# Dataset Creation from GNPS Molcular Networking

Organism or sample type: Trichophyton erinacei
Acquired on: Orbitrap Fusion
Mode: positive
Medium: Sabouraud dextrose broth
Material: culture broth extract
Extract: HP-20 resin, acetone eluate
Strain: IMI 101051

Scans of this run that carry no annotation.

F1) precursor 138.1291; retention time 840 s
120.055 (15%) | 110.004 (24%) | 96.070 (12%) | 95.063 (6%) | 94.084 (100%) | 92.047 (29%) | 82.087 (4%)

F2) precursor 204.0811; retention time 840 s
187.049 (18%) | 186.060 (100%) | 185.103 (5%) | 177.090 (21%) | 176.113 (55%) | 175.147 (12%) | 162.077 (21%) | 161.104 (14%) | 160.150 (87%) | 159.062 (17%) | 157.988 (57%) | 148.122 (12%) | 145.964 (6%) | 145.046 (13%) | 143.103 (8%) | 118.111 (5%)

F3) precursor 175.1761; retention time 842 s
147.891 (5%) | 147.060 (32%) | 134.138 (5%) | 133.159 (100%) | 120.081 (7%) | 119.096 (83%) | 107.053 (12%) | 105.128 (36%) | 95.060 (21%) | 92.980 (6%) | 91.036 (5%) | 81.037 (27%)

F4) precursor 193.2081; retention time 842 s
175.148 (100%) | 135.157 (5%) | 133.135 (14%) | 119.094 (9%) | 107.141 (28%) | 105.068 (35%) | 87.108 (7%)

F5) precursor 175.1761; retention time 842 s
147.164 (47%) | 134.148 (9%) | 133.111 (92%) | 119.109 (100%) | 107.105 (15%) | 105.071 (56%) | 94.979 (15%) | 81.072 (33%)

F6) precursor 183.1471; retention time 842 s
156.165 (17%) | 155.142 (94%) | 138.142 (100%) | 127.129 (12%) | 86.100 (8%) | 69.066 (4%)

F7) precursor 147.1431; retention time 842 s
131.099 (6%) | 120.094 (11%) | 119.155 (100%) | 107.136 (4%) | 105.058 (35%)

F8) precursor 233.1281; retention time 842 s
228.985 (9%) | 217.240 (6%) | 216.067 (15%) | 215.164 (19%) | 207.197 (11%) | 206.039 (54%) | 205.133 (100%) | 204.081 (56%) | 203.140 (10%) | 201.087 (7%) | 191.099 (29%) | 190.063 (11%) | 188.235 (23%) | 187.018 (16%) | 176.108 (17%) | 162.987 (11%) | 160.872 (10%) | 157.117 (7%) | 151.185 (14%) | 147.094 (12%) | 145.048 (28%) | 137.127 (45%) | 136.015 (8%) | 122.024 (9%) | 121.114 (25%) | 114.064 (17%) | 112.936 (14%) | 112.023 (35%)

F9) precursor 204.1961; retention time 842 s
201.175 (5%) | 187.025 (6%) | 177.071 (37%) | 176.108 (26%) | 163.063 (29%) | 161.989 (17%) | 149.957 (4%) | 149.149 (64%) | 146.967 (4%) | 134.952 (20%) | 134.102 (100%) | 133.057 (5%) | 121.046 (17%) | 120.121 (72%) | 105.024 (23%)

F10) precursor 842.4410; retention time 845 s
825.412 (40%) | 824.411 (100%) | 815.418 (17%) | 814.426 (44%) | 798.359 (4%) | 797.402 (8%) | 771.396 (6%) | 740.362 (6%) | 730.370 (6%) | 729.344 (22%) | 715.345 (6%) | 714.350 (14%) | 711.359 (7%) | 672.342 (6%) | 627.340 (11%) | 601.303 (9%) | 559.226 (5%) | 525.269 (4%)

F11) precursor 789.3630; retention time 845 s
602.286 (31%) | 601.310 (100%) | 583.247 (8%) | 574.356 (18%) | 573.324 (49%) | 488.246 (12%) | 431.127 (5%) | 403.258 (5%)

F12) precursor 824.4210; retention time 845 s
807.384 (69%) | 806.438 (75%) | 797.366 (59%) | 796.369 (100%) | 789.334 (14%) | 781.367 (36%) | 779.390 (15%) | 753.336 (22%) | 750.436 (17%) | 739.284 (25%) | 712.438 (29%) | 711.338 (69%) | 696.409 (23%) | 694.357 (19%) | 677.356 (18%) | 666.328 (14%) | 638.256 (26%) | 637.279 (47%) | 619.304 (16%) | 610.258 (40%) | 609.338 (62%) | 567.271 (26%) | 566.315 (42%) | 507.174 (31%) | 506.196 (61%) | 491.159 (16%) | 490.215 (39%) | 449.147 (28%)

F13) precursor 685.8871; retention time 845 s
677.222 (100%) | 671.054 (25%) | 657.173 (22%) | 655.298 (23%) | 653.671 (11%) | 647.781 (16%) | 641.786 (11%) | 640.466 (18%) | 633.521 (22%) | 624.260 (35%) | 614.202 (19%) | 612.414 (15%) | 603.224 (15%) | 571.804 (24%) | 560.668 (10%) | 539.491 (18%) | 536.174 (19%) | 530.191 (10%) | 507.004 (15%) | 489.200 (14%) | 482.084 (15%) | 476.331 (12%) | 463.214 (26%) | 415.328 (17%) | 371.071 (14%) | 327.010 (21%) | 283.065 (17%) | 225.159 (17%)

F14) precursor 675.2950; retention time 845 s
665.799 (15%) | 658.166 (74%) | 657.193 (100%) | 656.198 (58%) | 648.285 (51%) | 647.233 (39%) | 646.382 (25%) | 642.046 (13%) | 640.307 (20%) | 639.121 (47%) | 638.115 (17%) | 631.215 (23%) | 630.236 (22%) | 629.154 (46%) | 618.222 (28%) | 611.391 (16%) | 610.313 (28%) | 601.128 (17%) | 593.068 (15%) | 560.205 (13%) | 541.273 (20%) | 529.149 (14%) | 521.144 (15%) | 486.185 (13%) | 417.089 (13%) | 398.829 (24%) | 394.226 (13%) | 339.136 (23%)

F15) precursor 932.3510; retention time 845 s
915.338 (5%) | 914.471 (9%) | 819.320 (11%) | 763.390 (14%) | 762.379 (37%) | 722.341 (9%) | 721.273 (27%) | 703.251 (7%) | 693.309 (5%) | 675.278 (5%) | 553.081 (11%) | 552.235 (63%) | 551.370 (10%) | 496.187 (35%) | 495.232 (100%) | 382.253 (7%)

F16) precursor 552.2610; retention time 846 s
543.535 (5%) | 535.303 (12%) | 534.291 (38%) | 533.282 (8%) | 524.178 (5%) | 523.272 (26%) | 517.054 (4%) | 516.187 (5%) | 507.874 (4%) | 496.250 (14%) | 495.166 (18%) | 439.228 (13%) | 438.113 (20%) | 420.968 (7%) | 383.158 (22%) | 382.241 (100%) | 381.203 (29%) | 374.305 (4%) | 366.354 (4%) | 341.069 (13%) | 284.214 (9%) | 270.182 (7%) | 266.020 (14%) | 213.253 (4%) | 212.159 (84%)

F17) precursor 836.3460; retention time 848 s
818.297 (4%) | 739.311 (6%) | 723.298 (7%) | 722.325 (12%) | 721.307 (27%) | 703.339 (8%) | 667.357 (20%) | 666.277 (54%) | 551.254 (12%) | 523.196 (4%) | 457.170 (15%) | 456.140 (44%) | 438.213 (11%) | 400.178 (22%) | 399.206 (100%) | 381.230 (5%) | 353.185 (5%) | 341.155 (10%) | 286.157 (14%)

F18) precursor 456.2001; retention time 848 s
439.020 (6%) | 438.222 (18%) | 399.182 (10%) | 342.061 (12%) | 341.121 (69%) | 287.127 (17%) | 286.142 (100%) | 284.104 (11%) | 266.108 (5%) | 171.070 (13%)

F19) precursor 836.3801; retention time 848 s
818.298 (5%) | 739.341 (8%) | 723.343 (8%) | 722.301 (10%) | 721.302 (26%) | 703.262 (7%) | 667.318 (16%) | 666.299 (56%) | 551.238 (12%) | 457.174 (9%) | 456.220 (50%) | 438.209 (10%) | 400.184 (18%) | 399.172 (100%) | 381.238 (5%) | 353.212 (6%) | 341.145 (7%) | 286.160 (14%)

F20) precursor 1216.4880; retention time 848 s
837.351 (18%) | 836.367 (100%) | 666.294 (6%) | 456.232 (11%) | 399.211 (7%)

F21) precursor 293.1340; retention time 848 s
275.050 (22%) | 265.976 (6%) | 265.123 (32%) | 251.107 (4%) | 250.069 (14%) | 249.140 (81%) | 248.119 (17%) | 247.121 (100%) | 232.094 (4%) | 231.115 (9%) | 222.107 (6%) | 221.129 (33%) | 220.136 (7%) | 219.101 (9%) | 204.111 (10%) | 158.068 (4%)

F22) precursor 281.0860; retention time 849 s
253.136 (9%) | 251.126 (8%) | 237.043 (14%) | 236.108 (5%) | 235.132 (22%) | 209.990 (9%) | 209.089 (33%) | 131.034 (9%) | 130.074 (100%)

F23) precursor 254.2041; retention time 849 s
237.080 (7%) | 236.003 (4%) | 226.115 (8%) | 210.232 (13%) | 209.187 (100%) | 186.128 (5%) | 185.139 (44%) | 183.101 (16%) | 155.132 (49%) | 140.086 (10%) | 86.061 (16%)

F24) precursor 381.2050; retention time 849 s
363.089 (12%) | 362.156 (15%) | 353.217 (22%) | 352.166 (24%) | 335.093 (6%) | 334.244 (9%) | 323.205 (100%) | 283.165 (21%) | 279.098 (14%) | 265.094 (30%) | 237.080 (9%) | 221.143 (6%) | 177.145 (53%) | 175.103 (11%) | 143.120 (6%) | 133.054 (21%) | 131.145 (5%)

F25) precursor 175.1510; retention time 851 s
147.108 (35%) | 134.054 (4%) | 133.151 (100%) | 119.084 (89%) | 107.104 (13%) | 95.113 (22%) | 81.059 (36%)

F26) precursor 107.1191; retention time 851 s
90.951 (18%) | 78.948 (100%)

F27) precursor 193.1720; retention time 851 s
175.120 (100%) | 135.173 (5%) | 133.159 (14%) | 119.065 (8%) | 107.080 (23%) | 105.046 (36%) | 87.053 (6%)

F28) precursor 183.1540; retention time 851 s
156.108 (8%) | 155.134 (97%) | 139.127 (9%) | 138.161 (100%) | 127.108 (16%) | 69.919 (5%)

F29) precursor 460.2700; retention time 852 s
444.196 (23%) | 443.251 (100%) | 442.270 (14%) | 416.241 (5%) | 415.233 (15%) | 387.225 (20%) | 386.228 (85%) | 376.174 (6%) | 375.154 (39%) | 347.209 (8%) | 273.147 (29%) | 245.132 (8%) | 239.158 (5%) | 188.056 (4%)

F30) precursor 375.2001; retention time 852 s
348.132 (11%) | 347.169 (100%) | 330.161 (7%) | 262.092 (17%)

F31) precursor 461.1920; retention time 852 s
444.205 (11%) | 443.150 (43%) | 434.201 (6%) | 433.199 (52%) | 415.179 (5%) | 375.153 (15%) | 374.166 (100%) | 346.142 (10%) | 298.146 (9%) | 201.092 (29%)

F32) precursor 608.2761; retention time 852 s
591.206 (19%) | 590.210 (96%) | 589.304 (14%) | 580.181 (6%) | 564.298 (7%) | 563.259 (37%) | 562.241 (100%) | 561.201 (4%) | 495.139 (9%) | 462.188 (7%) | 461.188 (40%) | 449.183 (4%) | 443.188 (20%) | 428.149 (5%) | 374.141 (4%) | 349.013 (14%) | 348.136 (53%) | 263.256 (4%)

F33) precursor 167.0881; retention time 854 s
149.958 (9%) | 149.147 (20%) | 141.101 (7%) | 140.103 (100%) | 139.129 (17%) | 138.023 (16%) | 107.066 (5%) | 95.132 (4%) | 84.003 (11%)

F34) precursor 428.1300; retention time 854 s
411.118 (28%) | 410.166 (100%) | 382.103 (5%) | 381.093 (9%) | 380.148 (38%) | 362.106 (9%) | 328.121 (5%) | 327.118 (23%) | 309.083 (15%)

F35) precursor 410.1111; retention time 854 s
393.154 (5%) | 392.135 (31%) | 382.121 (8%) | 381.038 (7%) | 380.135 (28%) | 367.158 (20%) | 366.144 (89%) | 364.127 (6%) | 363.077 (22%) | 362.080 (100%) | 348.159 (8%) | 338.139 (13%) | 330.168 (5%) | 327.158 (10%) | 310.025 (19%) | 309.110 (93%) | 299.143 (7%) | 291.067 (16%) | 282.000 (5%) | 281.104 (33%) | 278.992 (5%) | 263.069 (4%) | 261.108 (18%) | 233.101 (6%)

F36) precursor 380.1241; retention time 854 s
363.118 (27%) | 362.145 (100%) | 334.088 (7%) | 280.089 (9%) | 278.995 (28%) | 261.975 (7%) | 261.022 (29%)

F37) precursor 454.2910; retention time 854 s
436.272 (9%) | 427.304 (15%) | 426.304 (100%) | 409.268 (7%) | 341.198 (23%)

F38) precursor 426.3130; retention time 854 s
410.236 (16%) | 409.257 (100%) | 408.295 (14%) | 381.290 (9%) | 353.183 (11%) | 352.257 (61%) | 341.187 (36%) | 313.227 (11%) | 296.265 (5%) | 239.171 (23%) | 211.210 (9%) | 188.140 (8%)

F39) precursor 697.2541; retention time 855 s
680.052 (73%) | 679.233 (100%) | 678.234 (69%) | 670.373 (34%) | 669.269 (26%) | 668.301 (52%) | 662.293 (32%) | 661.235 (39%) | 660.240 (23%) | 653.264 (14%) | 648.130 (13%) | 641.388 (15%) | 640.152 (16%) | 625.068 (11%) | 605.313 (12%) | 595.143 (16%) | 585.155 (14%) | 583.081 (20%) | 566.324 (35%) | 555.054 (13%) | 540.238 (13%) | 535.158 (19%) | 517.389 (11%) | 496.284 (14%) | 470.170 (13%) | 441.034 (11%) | 408.203 (11%) | 381.107 (12%)

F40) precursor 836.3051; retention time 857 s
739.190 (8%) | 723.244 (8%) | 722.344 (10%) | 721.250 (36%) | 703.278 (12%) | 667.370 (17%) | 666.320 (55%) | 664.231 (5%) | 551.306 (20%) | 457.286 (9%) | 456.219 (45%) | 438.195 (10%) | 400.145 (22%) | 399.196 (100%) | 381.167 (5%) | 353.279 (6%) | 341.123 (5%) | 286.105 (13%)

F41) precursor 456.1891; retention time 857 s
439.235 (7%) | 438.146 (8%) | 342.050 (18%) | 341.105 (90%) | 287.054 (18%) | 286.151 (100%) | 285.132 (7%) | 266.115 (5%) | 171.103 (8%)

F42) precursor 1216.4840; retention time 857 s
837.351 (18%) | 836.341 (100%) | 666.295 (5%) | 456.209 (10%) | 399.220 (8%)

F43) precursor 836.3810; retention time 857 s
818.324 (4%) | 739.303 (6%) | 723.305 (8%) | 722.298 (9%) | 721.306 (26%) | 703.321 (7%) | 667.295 (16%) | 666.346 (54%) | 551.283 (14%) | 457.178 (9%) | 456.167 (41%) | 438.170 (12%) | 400.187 (18%) | 399.221 (100%) | 381.202 (5%) | 353.235 (7%) | 341.154 (6%) | 286.154 (13%)

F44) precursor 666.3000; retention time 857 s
649.212 (10%) | 648.196 (24%) | 580.250 (5%) | 579.219 (55%) | 569.255 (21%) | 552.305 (7%) | 551.300 (35%) | 457.098 (6%) | 456.283 (79%) | 438.061 (5%) | 400.168 (22%) | 399.160 (100%) | 341.168 (13%) | 286.131 (36%)

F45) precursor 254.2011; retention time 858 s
226.187 (8%) | 210.066 (24%) | 209.181 (100%) | 186.060 (6%) | 185.076 (43%) | 183.152 (15%) | 155.919 (5%) | 155.114 (51%) | 140.056 (7%) | 86.079 (10%)

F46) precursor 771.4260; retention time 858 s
754.375 (34%) | 753.396 (100%) | 744.436 (16%) | 743.408 (35%) | 659.301 (5%) | 658.308 (11%) | 640.302 (5%) | 601.287 (10%)

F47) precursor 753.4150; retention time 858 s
736.401 (59%) | 735.375 (100%) | 726.364 (32%) | 725.383 (86%) | 724.381 (18%) | 641.299 (39%) | 640.291 (90%) | 624.293 (12%) | 623.272 (36%) | 622.294 (9%) | 611.321 (12%) | 606.339 (10%) | 601.380 (7%) | 600.307 (22%) | 596.320 (23%) | 595.291 (67%) | 583.319 (10%) | 548.321 (8%) | 538.363 (7%) | 510.241 (9%) | 477.235 (19%) | 476.214 (64%) | 453.242 (14%) | 448.258 (21%) | 431.228 (7%) | 419.248 (7%) | 318.115 (11%) | 290.147 (7%)

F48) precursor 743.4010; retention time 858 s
727.306 (21%) | 726.370 (50%) | 725.378 (7%) | 670.338 (27%) | 669.324 (86%) | 659.284 (8%) | 658.301 (24%) | 642.286 (11%) | 641.309 (24%) | 640.324 (28%) | 631.370 (8%) | 630.420 (13%) | 601.270 (8%) | 557.259 (37%) | 556.283 (100%) | 529.278 (6%) | 528.320 (14%) | 505.298 (12%) | 500.249 (5%) | 499.271 (29%) | 488.285 (6%) | 471.333 (6%) | 443.314 (5%) | 386.157 (10%)

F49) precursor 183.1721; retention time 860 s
167.074 (10%) | 166.077 (9%) | 156.100 (13%) | 155.109 (98%) | 139.087 (7%) | 138.119 (100%) | 127.133 (18%) | 70.000 (6%)

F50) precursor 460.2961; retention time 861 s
444.216 (25%) | 443.245 (100%) | 442.259 (17%) | 415.226 (12%) | 387.186 (16%) | 386.230 (68%) | 376.148 (8%) | 375.147 (34%) | 347.242 (12%) | 341.182 (5%) | 296.260 (4%) | 274.218 (5%) | 273.160 (28%) | 245.190 (7%) | 239.169 (4%) | 188.162 (6%)

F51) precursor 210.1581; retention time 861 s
193.085 (14%) | 192.037 (9%) | 183.103 (17%) | 182.074 (100%) | 181.073 (6%) | 168.053 (6%) | 167.040 (19%) | 166.096 (9%) | 165.106 (59%) | 115.030 (7%)
